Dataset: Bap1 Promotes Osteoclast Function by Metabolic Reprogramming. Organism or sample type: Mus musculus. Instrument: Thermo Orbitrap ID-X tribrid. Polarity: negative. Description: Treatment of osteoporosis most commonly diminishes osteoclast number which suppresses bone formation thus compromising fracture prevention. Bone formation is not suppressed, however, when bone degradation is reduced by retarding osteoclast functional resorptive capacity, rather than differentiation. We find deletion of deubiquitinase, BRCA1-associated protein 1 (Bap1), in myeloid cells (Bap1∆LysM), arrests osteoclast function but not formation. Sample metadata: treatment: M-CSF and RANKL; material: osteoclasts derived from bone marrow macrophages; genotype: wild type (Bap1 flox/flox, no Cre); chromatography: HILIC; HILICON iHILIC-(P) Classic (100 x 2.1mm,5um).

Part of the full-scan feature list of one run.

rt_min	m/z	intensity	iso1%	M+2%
1.09	356.280	4.2e4	-	-
1.12	94.981	6.1e5	-	-
1.12	528.273	2.3e5	25	-
1.12	101.061	2.2e5	-	-
1.12	468.283	1.6e5	24	-
1.12	158.082	1.4e5	-	-
1.12	192.067	1.4e5	-	-
1.12	353.117	8.2e4	-	-
1.12	241.120	8.1e4	-	-
1.12	470.262	7.7e4	19	-
1.12	820.570	7.5e4	54	-
1.12	842.554	7.4e4	46	-
1.12	868.568	7.0e4	34	-
1.12	330.167	6.4e4	-	-
1.12	652.368	6.2e4	-	-
1.12	552.274	5.8e4	32	-
1.12	293.151	5.3e4	-	-
1.12	91.030	5.2e4	-	-
1.12	318.149	4.6e4	-	-
1.15	201.124	2.6e5	11	-
1.15	272.162	2.0e5	12	-
1.15	343.198	1.0e5	17	-
1.15	259.130	6.3e4	-	-
1.15	792.539	5.6e4	-	-
1.15	153.067	4.8e4	-	-
1.15	165.041	4.6e4	-	-
1.15	233.103	4.2e4	-	-
1.17	121.029	7.8e5	6	-
1.17	231.135	2.1e5	12	-
1.17	221.093	1.9e5	-	-
1.17	178.051	1.2e5	-	-
1.17	173.025	9.8e4	-	-
1.17	233.046	7.2e4	-	-
1.17	99.020	6.8e4	-	-
1.17	209.046	6.2e4	-	-
1.17	373.209	5.4e4	-	-
1.17	458.262	5.3e4	28	-
1.17	261.125	4.4e4	-	-
1.20	500.278	1.0e6	21	2
1.20	403.220	2.7e5	15	-
1.20	526.294	2.4e5	26	-
1.20	524.279	2.0e5	26	-
1.20	298.177	1.2e5	20	-
1.20	337.090	7.0e4	-	-
1.20	528.310	6.7e4	32	-
1.20	389.183	6.4e4	21	-
1.20	328.188	5.4e4	-	-
1.20	145.051	4.9e4	-	-
1.20	462.299	4.9e4	-	-
1.20	171.023	4.3e4	-	-
1.23	302.172	1.3e5	15	-
1.23	480.310	1.2e5	30	-
1.23	436.283	1.2e5	21	-
1.23	478.294	1.0e5	31	-
1.23	176.039	9.6e4	-	-
1.23	147.066	9.3e4	-	-
1.23	222.097	7.7e4	-	-
1.23	191.129	4.6e4	-	-
1.26	94.981	7.9e5	-	-
1.26	251.104	2.1e5	12	-
1.26	129.019	1.9e5	-	-
1.26	452.278	1.2e5	-	-
1.26	87.045	1.1e5	-	-
1.26	157.123	9.9e4	-	-
1.26	357.061	6.2e4	-	-
1.26	144.067	5.9e4	-	-
1.26	385.209	5.9e4	17	-
1.26	83.025	5.2e4	-	-
1.26	178.027	4.8e4	-	-
1.26	316.151	4.5e4	-	-
1.29	187.109	3.4e5	-	-
1.29	245.097	9.1e4	12	-
1.29	85.029	7.4e4	-	-
1.29	186.114	5.4e4	-	-
1.29	348.156	4.9e4	18	-
1.29	381.214	4.3e4	-	-
1.29	279.135	4.2e4	-	-
1.31	288.157	6.2e5	11	-
1.31	584.356	3.6e5	32	-
1.31	582.341	1.5e5	26	-
1.31	144.012	9.8e4	-	-
1.31	604.325	7.0e4	25	-
1.31	407.205	5.4e4	-	-
1.31	115.004	5.3e4	-	-
1.31	103.040	4.5e4	-	-
1.34	556.325	6.0e5	24	4
1.34	284.162	2.3e5	13	-
1.34	227.140	1.6e5	10	11
1.34	318.113	1.6e5	-	-
1.34	292.130	9.5e4	13	-
1.34	173.093	8.4e4	-	-
1.34	738.414	7.5e4	46	14
1.34	318.167	6.0e4	19	-
1.34	302.118	4.8e4	-	-
1.37	278.115	5.7e5	12	-
1.37	187.109	5.1e5	8	-
1.37	217.119	4.5e5	7	-
1.37	115.040	1.9e5	-	-
1.37	110.976	1.5e5	-	-
1.37	87.009	6.1e4	-	-
1.37	112.052	5.1e4	-	-
1.37	314.172	4.2e4	-	-
1.37	272.125	4.2e4	-	-
1.40	82.954	6.5e5	-	-
1.40	163.018	3.8e5	4	5
1.40	84.951	2.7e5	-	-
1.40	201.088	2.2e5	-	-
1.40	298.159	4.2e4	25	-
1.42	329.183	3.0e5	16	-
1.42	91.022	1.6e5	-	-
1.42	191.013	4.4e4	-	-
1.42	515.284	4.1e4	30	-
1.45	258.146	4.3e5	12	-
1.45	274.141	1.6e5	12	-
1.45	575.283	1.3e5	29	-
1.45	304.097	1.3e5	-	-
1.45	73.029	1.1e5	-	-
1.45	355.198	9.1e4	20	-
1.45	359.193	8.7e4	15	-
1.45	267.146	6.2e4	-	-
1.45	452.252	4.2e4	-	-
1.45	400.220	4.2e4	31	-
1.48	166.018	1.1e6	-	-
1.48	405.178	3.8e5	22	-
1.48	450.200	2.1e5	20	-
1.48	244.130	2.0e5	9	-
1.48	130.051	2.0e5	-	-
1.48	236.127	1.5e5	-	-
1.48	473.262	1.3e5	16	-
1.48	386.204	1.3e5	-	-
1.48	603.278	1.1e5	33	-
1.48	133.016	1.0e5	-	-
1.48	89.024	1.0e5	-	-
1.48	134.008	9.1e4	-	-
1.48	345.178	8.5e4	13	-
1.48	385.209	8.3e4	-	-
1.48	442.231	7.3e4	14	-
1.48	304.151	7.3e4	-	-
1.48	315.167	6.9e4	14	-
1.48	214.114	6.3e4	-	-
1.48	189.034	5.6e4	-	-
1.48	279.643	5.6e4	-	-
1.48	231.099	5.1e4	-	-
1.48	375.188	5.0e4	-	-
1.48	88.040	4.5e4	-	-
1.51	94.981	6.4e5	-	-
1.51	307.112	3.3e5	14	3
1.51	228.127	9.1e4	-	-
1.51	229.135	4.5e4	-	-
1.54	166.051	6.0e4	10	-
1.59	89.024	2.4e6	-	-
1.59	134.047	6.5e4	-	-
1.62	94.981	5.9e5	-	-
1.62	166.051	6.9e4	8	-
1.65	89.024	3.5e6	4	1
1.71	89.024	3.7e6	4	1
1.71	173.093	1.4e5	7	-
1.71	187.042	7.1e4	7	-
1.74	203.104	9.8e4	11	-
1.74	89.026	4.5e4	-	-
1.77	405.178	2.2e5	14	-
1.77	385.209	4.9e4	15	16
1.77	160.061	4.2e4	8	-
1.82	386.205	5.5e4	14	-
1.85	307.112	2.7e5	-	-
1.85	152.001	2.0e5	16	106
1.88	152.006	4.3e4	-	-
1.91	152.002	4.7e6	3	4
1.91	153.005	1.6e5	17	-
1.91	106.981	1.3e5	-	-
1.94	94.981	7.5e5	-	-
1.94	89.025	5.9e5	-	-
1.94	112.985	8.3e4	-	-
1.94	228.127	6.0e4	13	-
1.97	255.233	2.7e5	-	-
2.00	128.035	1.1e5	-	-
2.03	94.981	7.3e5	-	-
2.08	143.035	4.7e4	8	-
2.11	128.035	1.3e6	7	1
2.17	94.981	7.0e5	-	-
2.17	89.025	1.6e5	-	-
2.23	128.035	1.4e6	0	-
2.23	146.046	9.5e4	-	-
2.23	129.039	7.3e4	-	-
2.26	94.981	6.8e5	-	-
2.26	237.088	7.3e4	13	-
2.26	116.928	7.2e4	-	-
2.29	166.054	8.6e4	-	-
2.32	255.233	2.5e5	-	-
2.32	146.046	1.8e5	4	-
2.35	91.022	1.0e5	-	-
2.38	94.981	6.9e5	-	-
2.40	146.046	1.4e5	-	-
2.40	395.132	5.0e4	14	-
2.43	80.917	5.5e4	-	-
2.46	134.047	1.6e7	6	-
2.49	533.187	9.0e5	11	2
2.49	266.090	8.7e5	6	-
2.49	309.095	6.0e5	6	1
2.49	326.111	4.2e5	9	-
